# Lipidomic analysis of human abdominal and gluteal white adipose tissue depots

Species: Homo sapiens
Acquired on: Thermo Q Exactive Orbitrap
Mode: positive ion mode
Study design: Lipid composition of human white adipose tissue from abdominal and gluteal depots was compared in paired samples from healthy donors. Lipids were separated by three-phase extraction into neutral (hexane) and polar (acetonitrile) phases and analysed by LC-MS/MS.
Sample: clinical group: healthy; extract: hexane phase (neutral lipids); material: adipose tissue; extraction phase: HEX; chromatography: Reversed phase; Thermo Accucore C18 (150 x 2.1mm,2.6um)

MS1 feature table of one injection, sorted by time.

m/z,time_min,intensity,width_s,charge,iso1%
389.2690,26.93,7.0e4,14,-,-
548.5049,26.98,7.9e5,458,1,38
442.3705,26.98,1.2e5,471,-,-
550.4920,26.98,7.6e4,56,-,-
699.5973,26.98,7.4e4,46,-,-
541.4513,26.98,7.4e4,86,-,-
289.1785,26.98,6.5e4,16,-,-
663.4546,27.02,7.7e5,594,-,-
475.4154,27.02,7.5e4,40,-,-
1018.9752,27.06,1.0e6,16,1,78
1023.9304,27.06,3.7e5,13,1,70
699.2568,27.06,2.4e5,573,-,-
565.5680,27.06,2.0e5,352,-,-
429.8440,27.06,1.1e5,401,-,-
830.7299,27.06,9.8e4,189,-,-
935.8060,27.06,9.8e4,70,-,-
624.2372,27.11,4.0e5,528,-,-
684.2040,27.11,3.6e5,578,-,-
447.3474,27.11,3.4e5,506,1,32
647.4599,27.11,2.2e5,522,-,-
828.7145,27.11,2.0e5,358,-,-
289.2741,27.11,1.4e5,493,-,-
315.2534,27.11,1.3e5,499,-,-
769.7113,27.11,8.7e4,30,-,-
826.7771,27.11,7.2e4,35,-,-
403.2333,27.16,2.8e5,578,-,-
257.1903,27.16,1.8e5,581,-,-
257.0999,27.16,1.1e5,449,-,-
593.5991,27.20,9.3e4,91,-,-
286.9076,27.20,7.2e4,22,-,-
470.3335,27.20,6.8e4,24,-,-
839.8356,27.25,1.4e5,11,-,-
282.2796,27.25,9.0e4,166,-,-
255.1595,27.25,8.6e4,324,-,-
276.8788,27.25,8.5e4,227,-,-
765.6445,27.25,8.0e4,83,-,-
638.3098,27.25,8.0e4,120,-,-
270.2147,27.25,6.3e4,40,-,-
277.1287,27.29,2.2e5,528,-,-
275.2585,27.29,1.9e5,517,-,-
992.9590,27.29,1.5e5,19,1,67
341.0941,27.29,8.5e4,158,-,-
417.8182,27.29,7.2e4,29,-,-
381.2256,27.29,7.1e4,16,-,-
314.1472,27.33,3.2e5,520,-,-
328.0818,27.33,3.2e5,522,-,-
592.5420,27.33,1.1e5,403,-,-
361.8563,27.33,6.7e4,21,-,-
1073.0225,27.38,2.7e5,13,1,81
274.8817,27.38,1.3e5,417,-,-
476.3299,27.38,8.3e4,112,-,-
264.8529,27.38,7.9e4,61,-,-
927.8206,27.38,7.1e4,29,-,-
433.3319,27.42,1.8e5,528,-,-
411.1727,27.42,1.7e5,530,-,-
523.4732,27.42,1.0e5,379,-,-
281.8431,27.42,8.2e4,93,-,-
326.3424,27.42,7.0e4,21,-,-
419.3162,27.47,7.5e5,522,-,-
284.9617,27.47,3.4e5,425,-,-
286.9586,27.47,3.2e5,379,-,-
363.1721,27.47,1.1e5,409,-,-
933.8681,27.47,7.8e4,24,-,-
370.1289,27.51,2.1e5,554,-,-
376.2699,27.51,1.5e5,493,-,-
475.3104,27.51,9.4e4,371,-,-
464.3745,27.51,8.1e4,37,-,-
432.3326,27.51,6.5e4,32,-,-
284.2952,27.56,4.6e5,528,1,20
1047.0069,27.56,2.4e5,11,1,73
256.2638,27.56,1.6e5,530,-,-
365.1061,27.56,7.1e4,21,-,-
418.2441,27.60,1.3e6,633,-,-
371.3162,27.60,1.1e6,565,1,24
438.3796,27.60,5.2e5,654,-,-
420.3196,27.60,2.1e5,567,-,-
259.1908,27.60,1.7e5,530,-,-
924.8018,27.60,8.2e4,88,-,-
416.3544,27.60,6.8e4,16,-,-
263.0819,27.69,1.1e5,301,-,-
838.7854,27.69,8.6e4,67,-,-
280.1628,27.73,3.0e5,525,-,-
251.0005,27.73,2.9e5,522,-,-
267.1723,27.73,1.9e5,567,-,-
572.4893,27.73,8.5e4,134,-,-
361.8563,27.73,7.5e4,24,-,-
369.1255,27.78,9.0e5,520,-,-
452.3226,27.78,8.2e5,654,-,-
272.2588,27.78,6.7e5,599,-,-
482.4060,27.78,5.5e5,602,-,-
252.0505,27.78,1.2e5,447,-,-
283.8402,27.78,8.1e4,69,-,-
446.2755,27.82,1.4e6,644,-,-
637.3060,27.82,2.0e5,562,-,-
388.3428,27.82,1.7e5,544,-,-
615.4873,27.82,9.4e4,414,-,-
332.8403,27.82,9.2e4,144,-,-
337.2739,27.82,7.8e4,45,-,-
419.8150,27.82,7.6e4,51,-,-
311.1271,27.82,6.7e4,35,-,-
255.2322,27.87,1.8e5,544,-,-
270.2795,27.87,1.5e5,466,-,-
425.3655,27.87,1.4e5,491,-,-
359.8593,27.87,1.1e5,434,-,-
336.2384,27.87,7.8e4,64,-,-
694.8330,27.87,7.3e4,16,-,-
558.5106,27.87,7.3e4,32,-,-
672.5264,27.87,7.2e4,99,-,-
654.3329,27.91,2.6e5,575,1,42
422.3270,27.91,2.3e5,283,-,-
536.1665,27.91,2.1e5,469,1,47
450.3586,27.91,1.0e5,250,-,-
334.8373,27.91,8.9e4,205,-,-
400.8281,27.95,2.0e5,365,-,-
313.0976,27.95,1.6e5,541,-,-
601.5214,27.95,9.5e4,238,-,-
255.1959,27.95,8.6e4,152,-,-
415.1064,27.95,8.5e4,40,-,-
256.8211,27.95,8.1e4,75,-,-
500.3957,27.95,7.4e4,13,-,-
651.3364,27.95,7.3e4,29,-,-
754.6542,27.95,7.3e4,32,-,-
281.2116,28.00,7.0e4,29,-,-
408.3691,28.09,2.5e5,581,-,-
314.2776,28.09,9.4e4,358,-,-
474.3798,28.09,7.6e4,75,-,-
885.7847,28.09,7.6e4,24,-,-
866.7769,28.09,7.3e4,29,-,-
474.3070,28.13,3.9e5,594,-,-
495.8347,28.13,1.4e5,453,-,-
644.4949,28.13,1.4e5,485,-,-
291.8719,28.13,9.6e4,185,-,-
752.7920,28.13,7.8e4,21,-,-
919.8145,28.13,7.6e4,16,-,-
869.6976,28.13,7.3e4,32,-,-
480.3692,28.13,6.7e4,27,-,-
391.2586,28.13,6.5e4,58,-,-
531.4089,28.13,6.5e4,27,-,-
402.8250,28.18,1.9e5,395,-,-
557.4459,28.18,8.8e4,304,-,-
251.0471,28.22,7.7e5,525,-,-
551.5045,28.22,1.3e5,455,-,-
377.3268,28.22,1.2e5,441,-,-
530.4067,28.22,8.4e4,173,-,-
835.7638,28.22,8.1e4,35,-,-
670.5629,28.22,7.0e4,35,-,-
271.1890,28.22,6.1e4,32,-,-
273.1853,28.26,2.8e5,514,-,-
470.8127,28.26,1.6e5,403,-,-
563.8224,28.26,1.2e5,439,-,-
497.8317,28.26,1.0e5,317,-,-
417.8182,28.26,8.2e4,43,-,-
303.1582,28.26,7.4e4,83,-,-
251.1857,28.31,9.5e5,651,-,-
401.2180,28.31,1.4e5,472,-,-
371.1016,28.31,9.0e4,363,-,-
917.7992,28.31,7.3e4,16,-,-
527.4355,28.35,1.6e5,578,-,-
751.6291,28.35,8.3e4,29,-,-
684.4903,28.35,7.7e4,29,-,-
288.9557,28.40,1.2e5,354,-,-
279.1803,28.40,9.7e4,409,-,-
478.1791,28.44,1.0e5,398,-,-
294.2407,28.49,6.8e4,24,-,-
427.8471,28.53,1.7e5,488,-,-
287.2221,28.53,1.2e5,466,-,-
301.9007,28.53,1.1e5,469,-,-
307.1905,28.57,7.9e4,147,-,-
846.4857,28.57,7.9e4,131,-,-
863.7531,28.57,7.6e4,61,-,-
371.3270,28.62,8.4e4,189,-,-
331.0025,28.67,5.1e5,517,-,-
541.4513,28.67,8.2e4,125,-,-
389.2692,28.71,7.0e4,29,-,-
926.8162,28.75,7.4e4,21,-,-
655.5713,28.75,7.0e4,16,-,-
468.8158,28.80,1.6e5,409,-,-
832.2418,28.80,8.8e4,179,-,-
270.2147,28.80,8.2e4,22,-,-
299.1471,28.80,7.0e4,35,-,-
337.2739,28.85,7.7e4,77,-,-
264.8529,28.85,6.8e4,56,-,-
869.6992,28.89,7.5e4,61,-,-
701.2553,28.89,7.2e4,35,-,-
417.8182,28.89,6.6e4,24,-,-
604.7909,28.93,1.4e5,373,-,-
453.3987,28.93,1.0e5,185,-,-
919.8145,28.93,9.3e4,27,-,-
392.7960,28.93,7.9e4,131,-,-
426.2187,28.93,7.4e4,37,-,-
711.5978,28.98,8.3e4,43,-,-
522.3858,28.98,8.2e4,109,-,-
670.5629,28.98,6.7e4,21,-,-
363.2533,29.02,1.5e5,485,-,-
335.2212,29.16,8.6e4,371,-,-
420.9688,29.16,7.2e4,11,-,-
558.5107,29.16,6.7e4,40,-,-
269.1748,29.20,7.0e4,16,-,-
489.8766,29.29,7.8e4,37,-,-
442.3020,29.38,2.2e5,471,-,-
